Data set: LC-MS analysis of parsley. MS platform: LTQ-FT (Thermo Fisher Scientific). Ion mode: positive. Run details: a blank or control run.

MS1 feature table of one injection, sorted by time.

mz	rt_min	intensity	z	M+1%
1105.7695	93.91	8.3e3	-	-
637.5404	93.91	6.5e3	-	-
282.2790	93.98	8.3e3	-	-
460.7337	93.98	6.7e3	-	-
450.7876	93.98	5.8e3	-	-
564.7184	93.98	4.9e3	-	-
502.6279	94.01	1.7e4	-	-
789.8255	94.01	1.3e4	-	-
1382.1450	94.01	1.1e4	-	-
1105.7329	94.01	1.1e4	-	-
425.2957	94.01	7.7e3	-	-
1351.4519	94.01	4.4e3	-	-
611.6060	94.01	4.4e3	-	-
328.2747	94.05	1.6e4	-	-
324.2070	94.05	9.3e3	-	-
921.4408	94.05	7.5e3	-	-
644.5913	94.05	5.9e3	-	-
381.2431	94.05	5.1e3	-	-
329.2865	94.05	4.5e3	-	-
502.6207	94.09	1.6e4	-	-
722.5026	94.09	7.1e3	1	49
282.2788	94.09	6.8e3	-	-
552.8608	94.12	1.2e4	-	-
502.6045	94.12	1.0e4	-	-
502.6159	94.16	1.6e4	-	-
789.8111	94.16	1.2e4	-	-
345.2818	94.16	8.1e3	-	-
368.5880	94.16	7.8e3	-	-
607.3908	94.16	7.2e3	1	45
279.2318	94.16	4.3e3	-	-
967.8015	94.16	4.0e3	-	-
637.5405	94.19	5.9e3	-	-
531.3505	94.19	4.9e3	-	-
394.9182	94.23	7.4e3	-	-
425.3045	94.23	6.5e3	-	-
559.0168	94.23	5.3e3	-	-
368.4249	94.23	4.4e3	-	-
502.6284	94.26	1.1e4	-	-
253.0859	94.29	1.2e4	-	-
908.5882	94.29	4.1e3	-	-
607.3918	94.33	6.8e3	-	-
371.1007	94.40	5.5e3	-	-
481.2417	94.40	4.4e3	-	-
521.2173	94.40	4.3e3	-	-
1382.1832	94.43	1.1e4	-	-
682.4869	94.43	7.2e3	-	-
343.2662	94.43	6.4e3	-	-
381.2426	94.43	6.3e3	-	-
282.2788	94.43	5.7e3	-	-
368.6052	94.43	5.2e3	-	-
565.6063	94.43	4.6e3	-	-
502.6343	94.47	1.5e4	-	-
789.8427	94.47	1.3e4	-	-
1105.7623	94.47	1.0e4	-	-
394.9338	94.47	7.8e3	-	-
425.3079	94.47	7.3e3	-	-
460.7511	94.51	7.9e3	-	-
368.6018	94.51	6.3e3	-	-
616.8476	94.51	4.5e3	-	-
502.6523	94.54	1.4e4	-	-
789.8614	94.54	1.2e4	-	-
425.3221	94.54	8.0e3	-	-
324.2067	94.54	7.3e3	-	-
691.1554	94.54	5.9e3	-	-
371.1013	94.54	5.1e3	-	-
325.2556	94.54	5.0e3	-	-
683.4340	94.54	4.9e3	-	-
426.2880	94.54	4.4e3	-	-
510.4924	94.54	4.1e3	-	-
359.2611	94.58	7.0e3	-	-
678.4789	94.58	6.2e3	1	54
328.2714	94.58	5.7e3	-	-
341.2506	94.61	1.2e4	1	26
394.9277	94.61	9.3e3	-	-
747.5225	94.61	5.8e3	-	-
297.2425	94.61	5.1e3	-	-
670.7126	94.61	4.7e3	-	-
552.9049	94.65	1.7e4	-	-
394.9367	94.65	7.5e3	-	-
282.2791	94.65	6.5e3	-	-
747.8660	94.65	5.3e3	-	-
271.1878	94.65	4.4e3	-	-
921.4582	94.68	7.5e3	-	-
644.5910	94.72	7.4e3	-	-
449.3800	94.72	4.5e3	-	-
323.2398	94.72	4.1e3	-	-
502.6147	94.77	1.6e4	-	-
1105.7202	94.77	1.0e4	-	-
198.1852	94.77	7.0e3	-	-
381.2429	94.77	6.4e3	-	-
966.7989	94.77	4.1e3	-	-
425.2887	94.80	9.0e3	-	-
368.5761	94.80	4.1e3	-	-
559.4519	94.80	4.0e3	-	-
324.2068	94.84	6.7e3	-	-
328.2746	94.87	1.7e4	-	-
368.5890	94.87	7.8e3	-	-
789.8175	94.91	1.4e4	-	-
460.7334	94.91	8.9e3	-	-
502.6241	94.94	1.5e4	-	-
368.5941	94.94	7.6e3	-	-
422.7958	94.94	5.0e3	-	-
696.5026	95.01	6.2e3	-	-
849.0639	95.01	4.7e3	-	-
764.5216	95.05	1.4e4	-	-
253.0859	95.05	1.1e4	-	-
634.4524	95.05	7.4e3	-	-
733.5072	95.05	6.5e3	-	-
343.2662	95.05	5.8e3	-	-
426.2881	95.05	5.0e3	-	-
590.4247	95.05	4.5e3	-	-
502.6051	95.08	1.2e4	-	-
516.7271	95.08	6.0e3	-	-
480.8135	95.08	5.0e3	-	-
789.7893	95.12	1.4e4	-	-
394.9020	95.12	1.0e4	-	-
425.2780	95.12	9.9e3	-	-
552.8453	95.12	8.2e3	-	-
368.5765	95.12	7.8e3	-	-
345.2818	95.12	7.5e3	-	-
722.5100	95.12	4.5e3	-	-
516.4801	95.12	4.5e3	-	-
394.9081	95.15	9.0e3	-	-
368.5818	95.19	8.0e3	-	-
595.3814	95.19	6.5e3	-	-
638.5437	95.19	4.5e3	-	-
352.3026	95.19	4.2e3	-	-
590.4263	95.22	8.6e3	-	-
460.7397	95.22	6.3e3	-	-
1120.8225	95.22	5.1e3	-	-
518.3395	95.26	7.8e3	-	-
425.2841	95.26	7.0e3	-	-
324.2068	95.26	6.0e3	-	-
371.1013	95.26	5.0e3	-	-
282.2789	95.30	6.6e3	-	-
516.8508	95.30	5.4e3	-	-
502.5992	95.33	1.5e4	-	-
394.9000	95.33	9.9e3	-	-
460.7206	95.33	8.3e3	-	-
481.5638	95.37	5.1e3	-	-
440.2674	95.37	4.8e3	-	-
198.1852	95.40	7.6e3	-	-
614.0404	95.40	4.3e3	-	-
1382.1161	95.44	1.1e4	-	-
921.4292	95.44	8.0e3	-	-
614.2691	95.44	7.6e3	-	-
502.5876	95.44	6.1e3	-	-
691.0406	95.44	4.7e3	-	-
561.3977	95.47	4.3e3	-	-
502.6195	95.51	1.6e4	-	-
930.7479	95.51	4.9e3	-	-
864.6275	95.54	7.8e3	-	-
517.2221	95.54	6.6e3	-	-
345.2818	95.58	7.9e3	-	-
521.0914	95.58	4.0e3	-	-
789.8287	95.61	1.3e4	-	-
282.2790	95.61	7.9e3	-	-
518.9624	95.61	7.0e3	-	-
559.8867	95.61	5.3e3	-	-
502.6305	95.65	1.4e4	-	-
551.3556	95.65	6.0e3	-	-
546.4001	95.65	5.9e3	-	-
611.9524	95.65	5.2e3	-	-
449.3802	95.65	5.1e3	-	-
564.2762	95.68	4.2e3	-	-
595.3820	95.72	5.1e3	-	-
966.7816	95.72	4.5e3	-	-
399.2533	95.72	4.1e3	-	-
987.7483	95.76	1.1e4	-	-
644.5912	95.76	8.1e3	-	-
282.2790	95.76	6.2e3	-	-
460.7435	95.79	7.8e3	-	-
966.8233	95.79	6.5e3	-	-
820.5998	95.83	1.1e4	1	59
486.2098	95.83	4.3e3	-	-
989.7530	95.86	4.4e3	-	-
502.5958	95.90	1.4e4	-	-
789.7881	95.90	9.1e3	-	-
638.5435	95.90	5.1e3	-	-
722.5112	95.90	4.2e3	-	-
394.9125	95.93	1.2e4	-	-
368.5845	95.93	8.9e3	-	-
371.1010	95.93	6.5e3	-	-
1120.9059	95.93	5.9e3	-	-
641.5528	95.93	4.2e3	-	-
507.3292	95.93	4.1e3	-	-
696.5018	95.97	6.4e3	-	-
460.7227	96.00	9.3e3	-	-
834.6142	96.00	4.5e3	-	-
394.9166	96.04	1.0e4	-	-
921.4444	96.04	9.2e3	-	-
460.7347	96.04	8.2e3	-	-
341.2506	96.04	7.9e3	-	-
688.5209	96.04	7.3e3	-	-
518.7131	96.04	5.8e3	-	-
521.2172	96.04	4.7e3	-	-
656.5546	96.04	4.4e3	-	-
789.8109	96.07	1.4e4	-	-
1105.7174	96.07	1.1e4	-	-
425.2943	96.07	8.8e3	-	-
